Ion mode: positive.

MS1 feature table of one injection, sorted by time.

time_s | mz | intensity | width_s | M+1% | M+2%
156 | 453.730 | 8.8e3 | 2 | 45 | -
156 | 834.410 | 7.7e3 | 3 | 94 | -
156 | 993.299 | 7.6e3 | 3 | - | -
156 | 494.025 | 7.5e3 | 2 | 53 | -
156 | 394.746 | 7.4e3 | 2 | - | -
156 | 834.243 | 7.2e3 | 2 | 113 | -
156 | 993.904 | 6.9e3 | 2 | - | -
156 | 494.276 | 6.7e3 | 2 | - | -
156 | 710.647 | 6.3e3 | 1 | - | -
156 | 715.495 | 5.6e3 | 2 | - | -
156 | 710.220 | 3.7e4 | 2 | - | -
156 | 828.086 | 3.6e4 | 2 | - | -
156 | 650.952 | 1.8e4 | 2 | 94 | -
156 | 621.450 | 1.6e4 | 2 | - | -
156 | 709.653 | 1.5e4 | 2 | - | -
156 | 207.148 | 1.4e4 | 2 | - | -
156 | 710.515 | 1.3e4 | 3 | - | -
156 | 715.354 | 6.8e3 | 2 | - | -
156 | 305.156 | 6.6e3 | 2 | - | -
156 | 449.745 | 6.6e3 | 2 | - | -
156 | 378.225 | 6.2e3 | 2 | - | -
157 | 774.395 | 2.4e4 | 2 | - | -
157 | 448.193 | 2.0e4 | 2 | 71 | -
157 | 573.756 | 1.5e4 | 2 | 63 | -
157 | 512.905 | 1.3e4 | 2 | 88 | -
157 | 524.285 | 8.8e3 | 2 | 51 | -
157 | 395.490 | 8.6e3 | 1 | - | -
157 | 443.195 | 7.2e3 | 2 | - | -
157 | 511.257 | 7.0e3 | 3 | - | -
157 | 605.330 | 3.5e4 | 2 | 71 | -
157 | 403.893 | 2.9e4 | 2 | 58 | -
157 | 466.248 | 2.2e4 | 2 | 37 | -
157 | 538.287 | 1.9e4 | 2 | 52 | -
157 | 406.677 | 1.7e4 | 2 | 42 | -
157 | 590.257 | 1.6e4 | 2 | 31 | -
157 | 433.734 | 1.4e4 | 2 | 64 | -
157 | 416.542 | 1.4e4 | 2 | - | -
157 | 763.348 | 1.1e4 | 2 | 34 | -
157 | 387.707 | 1.1e4 | 3 | - | -
157 | 357.504 | 1.1e4 | 3 | - | -
157 | 271.454 | 7.0e3 | 2 | - | -
157 | 323.819 | 6.5e3 | 2 | 52 | -
157 | 403.210 | 6.2e3 | 2 | - | -
157 | 768.849 | 5.7e3 | 2 | 78 | -
157 | 403.008 | 5.3e3 | 2 | - | -
157 | 543.263 | 5.2e3 | 2 | - | -
157 | 357.141 | 5.1e3 | 2 | - | -
157 | 609.276 | 2.2e4 | 2 | 62 | -
157 | 608.312 | 1.3e4 | 2 | - | -
157 | 397.887 | 1.3e4 | 2 | 79 | -
157 | 442.587 | 1.1e4 | 2 | 93 | -
157 | 419.167 | 9.8e3 | 2 | 57 | -
157 | 618.789 | 7.6e3 | 1 | 54 | -
157 | 745.414 | 6.6e3 | 2 | - | -
157 | 312.660 | 5.8e3 | 2 | - | -
157 | 616.313 | 5.5e3 | 2 | 54 | -
158 | 575.340 | 3.6e4 | 2 | 61 | -
158 | 637.784 | 1.9e4 | 2 | 66 | -
158 | 586.329 | 1.3e4 | 2 | 60 | -
158 | 517.768 | 9.7e3 | 2 | - | -
158 | 677.805 | 9.4e3 | 2 | 76 | -
158 | 476.276 | 9.0e3 | 1 | - | -
158 | 597.319 | 7.8e3 | 2 | 66 | -
158 | 338.157 | 7.7e3 | 2 | - | -
158 | 608.806 | 7.6e3 | 2 | - | -
158 | 438.173 | 6.6e3 | 2 | - | -
158 | 496.756 | 1.1e4 | 2 | 83 | -
158 | 425.490 | 1.0e4 | 2 | - | -
158 | 702.382 | 5.5e3 | 3 | 42 | -
158 | 246.170 | 1.8e4 | 2 | - | -
158 | 333.701 | 1.8e4 | 2 | - | -
158 | 736.387 | 1.7e4 | 2 | 36 | -
158 | 666.394 | 1.6e4 | 2 | 34 | -
158 | 520.323 | 1.2e4 | 1 | - | -
158 | 494.778 | 1.1e4 | 2 | - | -
158 | 758.369 | 1.1e4 | 2 | 81 | -
158 | 747.378 | 1.0e4 | 2 | - | -
158 | 425.735 | 1.0e4 | 2 | - | -
158 | 744.371 | 9.4e3 | 2 | 97 | -
158 | 724.360 | 8.8e3 | 2 | 58 | -
158 | 500.597 | 8.8e3 | 2 | 61 | -
158 | 755.361 | 8.1e3 | 2 | 98 | -
158 | 352.676 | 7.4e3 | 1 | - | -
158 | 496.586 | 6.9e3 | 2 | - | -
158 | 626.326 | 6.3e3 | 2 | 43 | -
158 | 308.183 | 5.6e3 | 3 | 42 | -
158 | 757.334 | 5.3e3 | 2 | 77 | -
159 | 363.457 | 3.5e4 | 2 | - | -
159 | 661.264 | 3.3e4 | 2 | 30 | -
159 | 699.213 | 3.0e4 | 2 | - | -
159 | 572.218 | 1.9e4 | 2 | 27 | -
159 | 501.182 | 1.8e4 | 2 | 24 | -
159 | 477.248 | 9.5e3 | 2 | 47 | -
159 | 361.095 | 8.5e3 | 2 | 44 | -
159 | 562.615 | 5.8e3 | 2 | 66 | -
159 | 458.254 | 5.1e3 | 3 | - | -
159 | 369.084 | 2.8e4 | 2 | 32 | -
159 | 683.248 | 2.4e4 | 2 | 30 | -
159 | 342.120 | 1.6e4 | 2 | - | -
159 | 588.333 | 1.2e4 | 1 | - | -
159 | 522.596 | 8.2e3 | 2 | 52 | -
159 | 446.263 | 6.9e3 | 2 | - | -
159 | 495.273 | 6.3e3 | 2 | - | -
159 | 599.288 | 3.7e4 | 2 | 61 | -
159 | 399.860 | 2.6e4 | 2 | 73 | -
159 | 603.313 | 1.7e4 | 2 | 30 | -
159 | 391.950 | 1.6e4 | 2 | 50 | -
159 | 392.202 | 1.5e4 | 2 | - | -
159 | 473.720 | 6.6e3 | 1 | - | -
159 | 395.216 | 6.2e3 | 2 | 46 | -
159 | 476.715 | 6.0e3 | 2 | - | -
159 | 432.224 | 5.1e3 | 2 | - | -
160 | 393.208 | 3.7e4 | 2 | - | -
160 | 388.254 | 2.5e4 | 2 | - | -
160 | 371.227 | 1.7e4 | 2 | - | -
160 | 412.507 | 1.6e4 | 2 | 69 | -
160 | 540.749 | 1.2e4 | 2 | 40 | -
160 | 386.872 | 1.1e4 | 2 | - | -
160 | 415.191 | 7.9e3 | 2 | - | -
160 | 576.302 | 5.3e3 | 3 | - | -
160 | 575.804 | 2.0e4 | 2 | - | -
160 | 469.253 | 1.2e4 | 2 | - | -
160 | 576.056 | 1.2e4 | 2 | - | -
160 | 696.654 | 9.8e3 | 2 | - | -
160 | 493.787 | 9.7e3 | 2 | 76 | -
160 | 398.732 | 8.5e3 | 2 | 40 | -
160 | 509.240 | 7.6e3 | 3 | 38 | -
160 | 389.246 | 7.4e3 | 2 | - | -
160 | 552.740 | 7.0e3 | 2 | 80 | -
160 | 539.245 | 6.7e3 | 2 | - | -
160 | 491.253 | 6.4e3 | 2 | - | -
160 | 667.095 | 1.9e4 | 2 | - | -
160 | 666.841 | 1.5e4 | 2 | 103 | -
160 | 696.329 | 1.4e4 | 2 | - | -
160 | 359.494 | 1.2e4 | 2 | 74 | -
160 | 518.024 | 9.0e3 | 2 | - | -
160 | 523.248 | 6.6e3 | 2 | - | -
160 | 699.606 | 6.3e3 | 2 | - | -
160 | 690.683 | 5.6e3 | 2 | - | -
161 | 706.291 | 2.7e4 | 2 | 74 | -
161 | 353.652 | 2.6e4 | 2 | 38 | -
161 | 353.904 | 1.8e4 | 2 | - | -
161 | 487.287 | 1.5e4 | 2 | - | -
161 | 698.306 | 1.4e4 | 2 | 81 | -
161 | 534.294 | 1.3e4 | 2 | - | -
161 | 530.301 | 1.2e4 | 2 | - | -
161 | 530.046 | 1.0e4 | 2 | 64 | -
161 | 690.359 | 1.0e4 | 2 | - | -
161 | 544.754 | 8.7e3 | 2 | 70 | -
161 | 465.871 | 8.6e3 | 2 | - | -
161 | 484.180 | 8.5e3 | 2 | - | -
161 | 458.554 | 8.4e3 | 2 | 73 | -
161 | 555.278 | 7.7e3 | 2 | - | -
161 | 725.266 | 7.4e3 | 2 | - | -
161 | 498.292 | 6.3e3 | 3 | 51 | -
161 | 687.588 | 6.1e3 | 1 | - | -
161 | 438.174 | 6.1e3 | 2 | - | -
161 | 286.123 | 2.0e4 | 2 | - | -
161 | 452.263 | 1.1e4 | 2 | - | -
161 | 325.401 | 1.0e4 | 2 | - | -
161 | 573.266 | 1.0e4 | 2 | 55 | -
161 | 518.266 | 8.9e3 | 3 | - | -
161 | 445.842 | 6.4e3 | 2 | - | -
161 | 417.449 | 3.7e4 | 3 | 49 | -
161 | 433.194 | 3.7e4 | 2 | 66 | -
161 | 417.701 | 3.2e4 | 2 | - | -
161 | 814.918 | 2.9e4 | 2 | 85 | -
161 | 325.148 | 1.5e4 | 2 | - | -
161 | 405.832 | 1.4e4 | 2 | 55 | -
161 | 537.613 | 1.4e4 | 2 | 84 | -
161 | 409.722 | 1.1e4 | 2 | - | -
161 | 649.279 | 9.9e3 | 2 | 60 | -
161 | 683.016 | 9.6e3 | 3 | 117 | -
161 | 608.242 | 8.6e3 | 2 | 34 | -
161 | 833.887 | 6.5e3 | 2 | - | -
161 | 427.187 | 5.5e3 | 2 | - | -
161 | 426.936 | 5.4e3 | 2 | - | -
161 | 617.361 | 2.2e4 | 2 | 31 | 11
161 | 556.264 | 2.0e4 | 2 | 103 | -
161 | 419.247 | 1.7e4 | 2 | 22 | -
161 | 446.237 | 1.5e4 | 2 | 46 | -
161 | 335.617 | 1.2e4 | 2 | - | -
161 | 672.350 | 1.1e4 | 2 | 84 | -
161 | 580.295 | 7.1e3 | 2 | - | -
161 | 568.911 | 5.7e3 | 2 | 72 | -
161 | 628.836 | 5.2e3 | 1 | - | -
162 | 575.303 | 1.8e4 | 2 | 100 | -
162 | 147.091 | 1.2e4 | 4 | - | -
162 | 215.125 | 9.3e3 | 3 | - | -
162 | 458.309 | 8.6e3 | 2 | - | -
162 | 345.184 | 7.7e3 | 2 | - | -
162 | 437.242 | 6.4e3 | 3 | 58 | -
162 | 571.245 | 5.1e3 | 2 | - | -
162 | 653.299 | 2.2e4 | 2 | 63 | -
162 | 777.883 | 2.1e4 | 2 | - | -
162 | 549.632 | 2.0e4 | 2 | 92 | -
162 | 374.179 | 1.8e4 | 2 | - | -
162 | 560.258 | 1.8e4 | 2 | 55 | -
162 | 404.181 | 1.6e4 | 2 | 56 | -
162 | 759.176 | 1.2e4 | 1 | - | -
162 | 437.863 | 1.1e4 | 2 | 73 | -
162 | 777.634 | 1.0e4 | 2 | 147 | -
162 | 758.773 | 1.0e4 | 2 | - | -
162 | 408.764 | 9.0e3 | 2 | - | -
162 | 504.583 | 7.6e3 | 3 | 124 | -
162 | 328.654 | 7.2e3 | 1 | - | -
162 | 552.775 | 7.1e3 | 1 | - | -
162 | 448.519 | 6.1e3 | 2 | - | -
162 | 541.524 | 5.4e3 | 1 | - | -
162 | 758.976 | 1.3e4 | 2 | - | -
162 | 778.376 | 8.6e3 | 3 | - | -
162 | 393.760 | 8.4e3 | 2 | - | -
162 | 948.458 | 7.0e3 | 3 | - | -
162 | 948.203 | 6.2e3 | 3 | - | -
162 | 273.955 | 5.5e3 | 5 | - | -
162 | 701.380 | 5.2e3 | 2 | 113 | -
163 | 549.748 | 1.0e4 | 2 | - | -
163 | 177.953 | 6.0e3 | 80 | - | -
163 | 526.541 | 6.0e3 | 3 | - | -
163 | 379.483 | 5.7e3 | 1 | 66 | -
163 | 516.306 | 1.5e4 | 2 | 55 | -
163 | 567.955 | 1.3e4 | 2 | 92 | -
163 | 565.266 | 7.0e3 | 2 | - | -
163 | 403.233 | 3.2e4 | 2 | 47 | -
163 | 364.185 | 1.8e4 | 3 | 22 | -
163 | 377.178 | 1.8e4 | 2 | 56 | -
163 | 457.785 | 1.4e4 | 2 | 51 | -
163 | 430.264 | 8.9e3 | 2 | - | -
163 | 605.335 | 8.2e3 | 1 | - | -
163 | 551.629 | 6.9e3 | 2 | - | -
163 | 573.305 | 5.1e3 | 2 | - | -
164 | 428.186 | 2.6e4 | 2 | 67 | -
164 | 417.232 | 1.5e4 | 3 | - | -
164 | 321.641 | 9.8e3 | 2 | - | -
164 | 505.929 | 8.6e3 | 2 | 107 | -
164 | 737.387 | 8.3e3 | 2 | 83 | -
164 | 578.803 | 5.8e3 | 3 | - | -
164 | 524.942 | 5.7e3 | 2 | - | -
164 | 610.241 | 5.3e3 | 1 | - | -
164 | 491.930 | 2.1e4 | 3 | 75 | -
164 | 585.267 | 2.0e4 | 2 | 56 | -
164 | 641.772 | 1.5e4 | 2 | 69 | -
164 | 386.169 | 1.1e4 | 3 | 25 | -
164 | 321.392 | 8.8e3 | 2 | - | -
164 | 778.690 | 7.5e3 | 2 | - | -
164 | 440.834 | 5.7e3 | 1 | - | -
164 | 417.727 | 5.4e3 | 2 | - | -
164 | 591.808 | 2.3e4 | 2 | 70 | -
164 | 602.309 | 1.0e4 | 2 | 39 | -
164 | 407.524 | 8.4e3 | 2 | 70 | -
164 | 488.678 | 7.5e3 | 2 | - | -
164 | 414.219 | 7.3e3 | 2 | - | -
164 | 633.789 | 5.9e3 | 2 | 80 | -
164 | 620.314 | 5.4e3 | 2 | - | -
164 | 497.004 | 5.2e3 | 2 | - | -
164 | 569.278 | 5.1e3 | 3 | - | -
165 | 447.569 | 2.7e4 | 3 | 65 | -
165 | 556.295 | 2.1e4 | 2 | 98 | -
165 | 456.686 | 9.7e3 | 2 | - | -
165 | 670.843 | 8.9e3 | 2 | 78 | -
165 | 608.329 | 8.9e3 | 2 | 61 | -
165 | 400.583 | 8.9e3 | 2 | 48 | -
165 | 460.216 | 6.8e3 | 2 | - | -
165 | 490.773 | 5.6e3 | 2 | - | -
165 | 725.294 | 5.3e3 | 2 | - | -
165 | 371.136 | 3.4e4 | 2 | 33 | -
165 | 415.254 | 1.2e4 | 2 | - | -
165 | 600.642 | 1.1e4 | 2 | - | -
165 | 703.312 | 1.0e4 | 2 | - | -
165 | 538.534 | 6.3e3 | 1 | 101 | -
165 | 449.563 | 6.3e3 | 2 | - | -
165 | 363.146 | 6.2e3 | 2 | 50 | -
165 | 431.538 | 5.5e3 | 3 | - | -
165 | 273.951 | 5.3e3 | 12 | - | -
165 | 365.867 | 3.4e4 | 2 | 54 | -
165 | 432.278 | 3.3e4 | 2 | 17 | -
165 | 437.235 | 3.0e4 | 2 | 14 | -
165 | 548.293 | 2.6e4 | 2 | 45 | -
165 | 599.388 | 2.0e4 | 2 | 42 | -
165 | 524.199 | 1.1e4 | 2 | 49 | -
165 | 400.771 | 9.4e3 | 2 | - | -
165 | 300.200 | 8.9e3 | 2 | 36 | -
165 | 538.780 | 8.7e3 | 1 | - | -
165 | 378.514 | 7.6e3 | 2 | - | -
165 | 624.792 | 7.4e3 | 2 | - | -
165 | 349.800 | 6.9e3 | 2 | 71 | -
165 | 672.347 | 6.7e3 | 2 | 57 | -
165 | 360.238 | 6.4e3 | 3 | - | -
165 | 505.231 | 5.3e3 | 2 | 64 | -
166 | 525.793 | 3.2e4 | 2 | 54 | -
166 | 441.269 | 2.9e4 | 2 | 53 | -
166 | 356.189 | 1.6e4 | 2 | 65 | -
166 | 392.741 | 1.6e4 | 2 | 44 | -
166 | 566.832 | 1.2e4 | 2 | 71 | -
166 | 533.778 | 1.1e4 | 1 | 62 | -
166 | 418.549 | 8.6e3 | 2 | - | -
166 | 294.211 | 7.5e3 | 3 | 35 | -
166 | 294.516 | 7.4e3 | 3 | 51 | -
166 | 522.784 | 6.5e3 | 2 | 85 | -
166 | 326.166 | 5.5e3 | 2 | - | -
166 | 120.081 | 5.4e3 | 3 | - | -
166 | 536.798 | 2.7e4 | 2 | 53 | -
166 | 526.066 | 1.4e4 | 2 | - | -
166 | 525.664 | 1.2e4 | 2 | - | -
166 | 657.324 | 1.0e4 | 3 | - | -
166 | 450.656 | 8.9e3 | 2 | 45 | -
166 | 656.835 | 8.4e3 | 2 | - | -
166 | 370.855 | 7.2e3 | 2 | - | -
166 | 385.246 | 5.6e3 | 3 | - | -
166 | 277.802 | 1.9e4 | 2 | - | -
166 | 403.254 | 1.8e4 | 2 | 21 | -
166 | 345.693 | 1.6e4 | 2 | 36 | -
166 | 389.733 | 1.3e4 | 2 | 36 | -
166 | 657.086 | 1.2e4 | 1 | - | -
166 | 343.129 | 1.2e4 | 2 | - | -
166 | 389.984 | 1.0e4 | 2 | - | -
166 | 519.303 | 8.9e3 | 2 | - | -
166 | 507.936 | 7.9e3 | 2 | 110 | -
166 | 501.612 | 5.9e3 | 1 | - | -
166 | 381.456 | 5.6e3 | 2 | - | -
166 | 609.327 | 5.2e3 | 2 | - | -
167 | 793.441 | 2.6e4 | 2 | 40 | 11
167 | 544.627 | 1.7e4 | 2 | 84 | -
167 | 680.356 | 1.3e4 | 2 | - | -
167 | 502.594 | 1.3e4 | 2 | - | -
167 | 511.290 | 1.2e4 | 2 | 65 | -
167 | 356.685 | 9.4e3 | 2 | - | -
167 | 522.626 | 8.6e3 | 2 | 90 | -
167 | 593.328 | 8.3e3 | 2 | - | -
167 | 446.262 | 7.9e3 | 3 | - | -
167 | 397.432 | 7.0e3 | 1 | - | -
167 | 662.341 | 6.5e3 | 3 | - | -
167 | 816.436 | 6.2e3 | 2 | 62 | -
167 | 495.767 | 6.0e3 | 3 | 76 | -
167 | 502.932 | 5.7e3 | 2 | - | -
167 | 536.535 | 5.2e3 | 2 | - | -
167 | 416.198 | 2.6e4 | 2 | 13 | -
167 | 663.882 | 2.0e4 | 2 | 73 | -
167 | 106.086 | 7.1e3 | 2 | - | -
167 | 387.876 | 6.4e3 | 2 | - | -
167 | 663.890 | 2.0e4 | 3 | 73 | -
167 | 455.576 | 1.0e4 | 2 | 78 | -
167 | 596.649 | 1.0e4 | 4 | 72 | -
167 | 657.839 | 6.5e3 | 2 | 69 | -
167 | 375.221 | 5.8e3 | 2 | - | -
167 | 606.328 | 1.3e4 | 2 | - | -
167 | 688.643 | 1.0e4 | 2 | 83 | -
167 | 615.298 | 8.8e3 | 2 | - | -
167 | 420.765 | 6.7e3 | 3 | - | -
167 | 607.005 | 5.3e3 | 2 | - | -
168 | 501.514 | 2.8e4 | 2 | - | -
168 | 341.500 | 1.3e4 | 2 | - | -
168 | 447.600 | 1.3e4 | 2 | - | -
168 | 359.823 | 1.2e4 | 2 | 62 | -
168 | 523.272 | 8.2e3 | 2 | - | -
168 | 605.823 | 8.2e3 | 3 | - | -
168 | 598.354 | 7.0e3 | 2 | - | -
168 | 539.233 | 2.6e4 | 2 | 44 | -
168 | 422.733 | 1.8e4 | 2 | 46 | -
168 | 341.848 | 1.8e4 | 2 | 83 | -
168 | 502.791 | 1.6e4 | 2 | - | -
168 | 575.316 | 1.6e4 | 2 | 63 | -
168 | 521.261 | 1.2e4 | 2 | - | -
168 | 492.772 | 9.7e3 | 2 | - | -
168 | 813.443 | 9.6e3 | 2 | 44 | -
168 | 472.773 | 9.4e3 | 2 | 50 | -
168 | 670.894 | 9.2e3 | 2 | 75 | -
168 | 590.035 | 8.5e3 | 2 | 44 | -
168 | 589.781 | 8.3e3 | 2 | 93 | -
168 | 448.264 | 5.8e3 | 3 | - | -
168 | 396.528 | 5.5e3 | 2 | - | -
168 | 345.146 | 5.4e3 | 2 | - | -
168 | 314.066 | 2.9e4 | 2 | 16 | -
168 | 366.822 | 1.5e4 | 2 | 54 | -
168 | 549.728 | 1.4e4 | 2 | - | -
168 | 443.606 | 1.3e4 | 2 | 49 | -
168 | 637.988 | 9.5e3 | 2 | 118 | -
168 | 292.084 | 8.0e3 | 2 | - | -
168 | 591.932 | 5.9e3 | 2 | - | -
168 | 215.093 | 5.5e3 | 69 | - | -
168 | 588.311 | 5.4e3 | 2 | 73 | -
169 | 387.703 | 1.3e4 | 2 | - | -
169 | 398.688 | 1.0e4 | 2 | 43 | -
169 | 352.182 | 9.9e3 | 2 | 36 | -
169 | 388.702 | 9.7e3 | 2 | 37 | -
169 | 657.315 | 6.0e3 | 2 | - | -
169 | 741.307 | 5.9e3 | 2 | - | -
169 | 634.768 | 5.6e3 | 2 | 66 | -
169 | 776.394 | 5.1e3 | 2 | - | -
169 | 578.306 | 1.4e4 | 2 | 94 | -
169 | 772.414 | 1.0e4 | 3 | 38 | -
169 | 363.170 | 8.9e3 | 2 | - | -
169 | 433.987 | 7.8e3 | 3 | 42 | -
169 | 434.235 | 6.8e3 | 3 | - | -
169 | 620.783 | 6.5e3 | 2 | - | -
169 | 405.188 | 6.2e3 | 2 | - | -
169 | 218.148 | 5.1e3 | 2 | - | -
169 | 686.353 | 1.2e4 | 3 | - | -
169 | 719.295 | 1.1e4 | 2 | 37 | -
169 | 771.418 | 9.5e3 | 3 | - | -
